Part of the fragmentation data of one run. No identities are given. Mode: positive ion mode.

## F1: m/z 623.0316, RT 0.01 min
             m/z (Th)    relative abundance
              540.004                   999
              623.032                   882
              477.986                   402
              558.015                   331
              393.964                   261
              475.990                   239
              455.982                   214
              413.971                   150
              415.967                   136
              331.945                   134
              351.953                   100
              541.006                    98
              289.931                    82
              457.979                    68
              269.925                    60
              329.949                    53
              353.948                    52
              373.957                    50
              125.969                    49
              290.916                    47
              395.960                    46
              287.936                    45
              478.982                    41
              291.928                    38
              391.968                    38
              311.938                    38
              274.920                    37
              352.937                    36

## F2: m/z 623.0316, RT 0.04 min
             m/z (Th)    relative abundance
              540.004                   999
              623.031                   924
              477.986                   401
              558.015                   357
              475.990                   253
              393.964                   245
              455.983                   213
              413.971                   155
              331.944                   144
              415.967                   140
              541.007                   107
              351.951                    96
              289.932                    78
              457.978                    70
              353.948                    53
              287.936                    53
              290.916                    53
              333.941                    51
              269.924                    51
              395.960                    50
              291.927                    47
              329.949                    42
              349.957                    41
              373.956                    40
              125.969                    38
              411.975                    37
              311.937                    37
              309.942                    36

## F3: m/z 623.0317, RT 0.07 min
             m/z (Th)    relative abundance
              540.004                   999
              623.031                   931
              477.986                   383
              558.014                   328
              475.990                   241
              393.964                   236
              455.983                   208
              413.971                   143
              331.945                   139
              415.968                   134
              541.006                    95
              351.952                    94
              289.932                    83
              457.978                    66
              353.948                    60
              395.961                    48
              373.957                    47
              269.925                    46
              333.940                    45
              290.916                    45
              287.936                    44
              125.969                    44
              329.950                    41
              291.928                    41
              274.920                    40
              559.019                    35

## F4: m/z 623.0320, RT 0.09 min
             m/z (Th)    relative abundance
              540.004                   999
              623.031                   922
              477.985                   387
              558.015                   342
              393.964                   258
              475.989                   245
              455.983                   214
              413.971                   153
              331.944                   138
              415.966                   125
              351.951                   101
              541.007                    92
              289.932                    75
              457.979                    67
              373.956                    55
              269.925                    52
              353.947                    52
              287.937                    48
              333.941                    48
              125.969                    45
              329.948                    45
              478.985                    45
              291.927                    43
              395.960                    42
              290.917                    41
              391.969                    40
              311.937                    40
              274.921                    34

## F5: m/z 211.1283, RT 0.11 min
             m/z (Th)    relative abundance
              154.053                   999
              138.106                   988
              211.128                   764
              183.132                   502
               70.037                   497
               98.035                   449
              114.067                   419
              153.045                   202
              155.135                   164
               86.070                   152
               72.015                   130
              194.100                   117
              123.000                   102
              166.104                   101
              137.050                    98
               92.994                    96
              135.001                    94
              155.060                    94
              130.979                    91
              127.062                    72
              197.110                    67
              132.935                    57
              167.135                    56
              113.048                    55
              150.946                    52
               71.038                    49
               82.037                    42
              112.005                    42

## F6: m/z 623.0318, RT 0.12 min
             m/z (Th)    relative abundance
              540.004                   999
              623.032                   888
              477.986                   397
              558.015                   321
              393.964                   253
              475.990                   241
              455.984                   219
              413.971                   154
              415.967                   151
              331.945                   148
              541.007                   105
              351.952                   100
              289.933                    75
              457.979                    71
              353.948                    53
              269.925                    53
              287.936                    52
              373.958                    51
              290.916                    47
              329.949                    45
              125.969                    45
              333.940                    45
              291.928                    45
              395.960                    44
              311.938                    40
              349.957                    36
              274.921                    36
              352.937                    35

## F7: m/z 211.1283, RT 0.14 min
             m/z (Th)    relative abundance
              154.054                   999
              138.106                   694
              211.129                   595
               70.037                   544
               98.035                   378
              114.068                   288
              183.130                   282
               72.016                   205
              153.046                   141
              123.001                   135
               86.070                   124
               92.993                   115
              155.133                   110
              127.064                    90
              135.002                    81
              112.004                    75
              148.991                    68
              209.113                    63
               98.952                    61
              130.980                    58
              139.113                    54
              156.063                    50
              194.106                    50
              110.038                    48
              137.051                    48
              126.059                    41
              126.103                    41
              168.120                    41

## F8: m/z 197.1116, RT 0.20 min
             m/z (Th)    relative abundance
              154.054                   999
              132.936                   852
              150.949                   565
               98.034                   555
              124.089                   478
               70.036                   417
               98.950                   394
              197.113                   374
               72.908                   335
              153.045                   235
              169.115                   209
              142.932                   166
              116.963                   160
              114.924                   144
               72.051                   133
              124.996                   120
               70.928                   114
              137.050                   108
              136.997                    95
              112.004                    85
              126.057                    83
              134.974                    78
              111.961                    76
              138.997                    71
              100.049                    70
              155.059                    69
              106.984                    64
              173.968                    64

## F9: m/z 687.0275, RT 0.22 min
             m/z (Th)    relative abundance
              191.059                   999
              219.069                   823
              254.971                   325
              186.977                   225
              268.987                   187
              365.095                   181
              240.954                   161
              177.007                   156
              244.942                   154
              273.067                   153
              203.036                   140
              246.908                   134
              190.091                   124
              172.961                   119
              149.992                   118
              177.041                   116
              192.063                   113
              133.997                   110
              350.907                   107
              355.078                   106
              164.908                    99
              230.924                    92
              341.057                    92
              422.982                    89
              165.968                    86
              246.936                    86
              268.902                    86
              164.013                    84

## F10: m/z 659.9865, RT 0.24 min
             m/z (Th)    relative abundance
              658.298                   999
              657.296                   878
              155.062                   342
              127.063                   298
              226.103                   266
              657.800                   259
              129.081                   253
              171.058                   240
              595.257                   225
              531.255                   205
              656.315                   197
              115.063                   188
              459.185                   185
              212.122                   177
              189.070                   172
               70.037                   171
              141.079                   167
              164.910                   164
              646.265                   164
              191.059                   162
              196.002                   162
              219.067                   162
              613.273                   162
              600.306                   151
              143.060                   148
              474.200                   147
              658.225                   142
              242.100                   138

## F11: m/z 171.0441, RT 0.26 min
             m/z (Th)    relative abundance
              134.038                   999
              152.050                   192
              135.042                   104
              124.053                    81
              106.040                    54
              123.045                    29
               79.027                    24

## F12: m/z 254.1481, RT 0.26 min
             m/z (Th)    relative abundance
              195.096                   999
              167.099                   403
              125.048                   239
               98.035                   116
              194.112                   111
              254.148                    77
              196.099                    74
               70.036                    41
              166.115                    39
              122.074                    33
              168.102                    29
              154.054                    24

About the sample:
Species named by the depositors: Skin microbe isolates
MS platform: impact HD
Study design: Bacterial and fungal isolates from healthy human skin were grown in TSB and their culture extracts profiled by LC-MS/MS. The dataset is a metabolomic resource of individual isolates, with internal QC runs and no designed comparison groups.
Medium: TSB
Material: culture extract of skin isolate
Extract: SPE HLB, 100% MeOH elution
Setting: human skin isolate
Title: Human Skin Microbiome Isolates
Repository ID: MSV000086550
